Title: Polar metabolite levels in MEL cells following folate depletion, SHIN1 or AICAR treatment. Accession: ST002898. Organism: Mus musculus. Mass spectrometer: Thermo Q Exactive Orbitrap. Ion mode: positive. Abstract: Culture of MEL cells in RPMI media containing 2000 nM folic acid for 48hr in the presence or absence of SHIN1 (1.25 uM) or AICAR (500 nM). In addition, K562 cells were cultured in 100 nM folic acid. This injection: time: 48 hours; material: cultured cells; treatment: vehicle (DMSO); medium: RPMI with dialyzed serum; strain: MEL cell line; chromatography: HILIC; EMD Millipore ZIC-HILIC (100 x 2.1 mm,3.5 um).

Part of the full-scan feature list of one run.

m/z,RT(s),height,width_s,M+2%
85.076,7,3.1e5,5,-
85.076,42,3.1e5,6,-
104.071,76,1.1e6,81,-
884.543,97,1.1e6,7,-
311.258,97,8.6e5,7,-
821.534,97,6.7e5,6,-
387.290,97,4.4e5,6,-
337.274,97,4.4e5,6,-
363.290,97,2.8e5,7,-
341.305,97,2.3e5,6,-
577.520,99,1.8e6,10,-
810.530,99,1.6e6,13,-
886.404,99,1.3e6,9,-
836.545,99,1.3e6,13,-
812.546,99,1.3e6,12,-
885.548,99,1.1e6,10,-
834.530,99,1.0e6,10,-
887.564,99,9.6e5,10,-
930.607,99,7.4e5,7,-
749.530,99,6.8e5,10,-
651.535,99,6.4e5,7,-
653.550,99,6.0e5,10,-
863.564,99,5.5e5,10,-
907.610,99,5.0e5,7,-
575.504,99,3.8e5,7,-
610.541,99,3.8e5,6,-
862.558,99,3.7e5,6,-
816.576,99,3.2e5,6,-
549.489,99,2.7e5,6,-
824.545,99,2.5e5,6,-
627.535,100,1.8e6,12,-
762.530,100,1.6e6,12,-
902.576,100,1.4e6,10,-
788.544,100,1.3e6,13,-
734.498,100,1.1e6,12,-
538.520,100,1.1e6,8,-
603.536,100,1.1e6,12,-
629.550,100,1.1e6,10,-
784.513,100,1.0e6,9,-
625.519,100,1.0e6,10,-
313.274,100,9.6e5,9,-
84.507,100,9.0e5,17,-
854.571,100,7.7e5,14,-
928.592,100,7.4e5,13,-
814.561,100,7.3e5,9,-
611.465,100,6.5e5,6,-
601.520,100,6.3e5,9,-
646.616,100,5.7e5,7,-
567.439,100,5.0e5,7,-
889.578,100,5.0e5,6,-
727.547,100,4.9e5,4,-
641.303,100,4.8e5,9,-
638.573,100,3.7e5,6,-
523.413,100,3.5e5,9,-
520.509,100,3.5e5,10,-
539.385,100,2.5e5,10,-
488.326,100,2.4e5,12,-
489.692,100,2.2e5,10,-
463.379,100,2.1e5,10,-
790.535,102,1.5e6,12,-
663.454,102,1.3e6,9,-
906.606,102,1.1e6,10,-
786.526,102,1.0e6,16,-
429.373,102,1.0e6,10,3
680.480,102,9.5e5,9,-
747.535,102,9.0e5,10,-
758.029,102,8.1e5,6,-
856.584,102,8.1e5,10,-
794.568,102,7.7e5,14,-
612.557,102,7.1e5,9,-
637.305,102,6.9e5,7,-
592.419,102,6.8e5,10,-
704.009,102,6.8e5,9,-
637.468,102,6.8e5,6,-
726.022,102,6.7e5,9,-
613.272,102,6.4e5,9,-
584.526,102,6.4e5,7,-
78.279,102,5.2e5,16,-
793.556,102,5.1e5,16,-
681.996,102,5.0e5,10,-
878.575,102,4.6e5,7,-
864.572,102,4.0e5,9,-
776.232,102,3.1e5,7,-
534.387,102,2.7e5,9,-
537.167,102,2.4e5,7,-
436.342,102,2.4e5,10,-
532.352,102,2.4e5,6,-
533.719,102,6.4e5,6,-
548.394,102,5.8e5,9,-
738.508,103,1.7e6,12,-
724.528,103,1.6e6,20,-
766.573,103,1.6e6,14,-
760.512,103,1.4e6,25,-
830.571,103,1.2e6,10,-
752.558,103,1.2e6,29,-
820.619,103,1.2e6,14,-
818.605,103,1.0e6,12,-
722.510,103,1.0e6,12,-
81.170,103,9.6e5,14,-
880.589,103,9.2e5,14,-
648.552,103,8.3e5,6,-
792.061,103,8.2e5,6,-
610.184,103,7.7e5,7,-
605.551,103,7.0e5,12,-
504.321,103,7.0e5,12,-
800.579,103,6.6e5,14,-
79.840,103,6.4e5,9,-
519.043,103,6.3e5,6,-
858.601,103,5.4e5,10,-
689.492,103,5.3e5,6,-
647.618,103,4.9e5,6,-
804.610,103,4.9e5,7,-
86.951,103,4.8e5,7,-
770.048,103,4.7e5,10,-
84.061,103,4.1e5,11,-
490.331,103,3.5e5,4,-
369.352,103,1.2e6,10,-
81.506,105,1.8e6,22,-
770.568,105,1.7e6,13,-
750.539,105,1.7e6,19,-
84.396,105,1.6e6,19,-
728.523,105,1.5e6,17,-
778.539,105,1.4e6,13,-
774.563,105,1.2e6,13,-
748.547,105,1.2e6,14,-
460.294,105,1.1e6,12,-
692.522,105,1.0e6,20,-
802.595,105,9.7e5,14,-
87.175,105,9.3e5,10,-
81.504,105,8.3e5,19,-
84.395,105,7.6e5,20,-
659.482,105,7.1e5,13,-
82.731,105,5.9e5,7,-
860.615,105,5.2e5,14,-
536.166,105,5.0e5,7,-
297.083,105,4.8e5,11,-
81.169,105,4.7e5,17,-
371.101,105,4.5e5,10,-
87.287,105,4.5e5,11,-
84.731,105,4.5e5,9,-
502.375,105,4.2e5,13,-
826.595,105,4.1e5,6,-
684.203,105,4.0e5,9,-
343.321,105,3.9e5,11,-
836.088,105,3.9e5,7,-
389.112,105,3.3e5,11,-
469.393,105,3.1e5,4,-
504.703,105,2.8e5,9,-
549.416,105,2.7e5,4,-
742.537,106,1.8e6,13,-
716.523,106,1.6e6,13,-
676.491,106,1.5e6,14,-
87.398,106,1.5e6,30,-
436.400,106,1.4e6,16,-
693.562,106,1.4e6,30,-
87.511,106,1.4e6,29,-
792.553,106,1.2e6,14,-
800.617,106,1.2e6,35,-
793.593,106,1.2e6,14,-
726.544,106,1.0e6,27,-
725.528,106,1.0e6,19,-
82.956,106,9.2e5,7,-
84.619,106,9.2e5,33,-
752.520,106,8.4e5,14,-
798.599,106,8.1e5,20,-
380.337,106,7.5e5,18,-
419.373,106,7.3e5,16,-
87.509,106,7.1e5,29,-
424.364,106,6.3e5,10,-
512.416,106,5.6e5,10,-
796.583,106,5.3e5,10,-
468.390,106,5.2e5,14,-
125.000,106,5.0e5,29,-
87.174,106,4.6e5,10,-
406.280,106,4.2e5,11,-
85.846,106,4.0e5,6,-
370.355,106,3.3e5,10,-
548.347,106,2.7e5,9,-
416.268,106,3.8e5,12,-
690.543,107,1.6e6,20,-
775.567,107,1.0e6,6,-
335.011,107,9.4e5,6,-
701.559,107,8.9e5,32,-
399.250,107,7.4e5,31,-
753.561,107,5.9e5,16,-
185.081,107,5.1e5,7,-
394.353,107,3.7e5,16,-
336.311,107,3.7e5,13,-
393.265,108,4.4e5,14,-
352.321,108,2.7e5,16,-
259.154,109,1.1e6,12,-
91.717,109,5.4e5,20,-
523.338,109,2.5e5,4,-
353.305,109,2.5e5,16,-
434.384,109,1.6e6,13,-
392.346,109,1.2e6,13,-
383.204,109,3.9e5,9,-
439.339,109,3.2e5,10,-
413.324,110,1.7e6,14,-
392.255,110,1.3e6,11,-
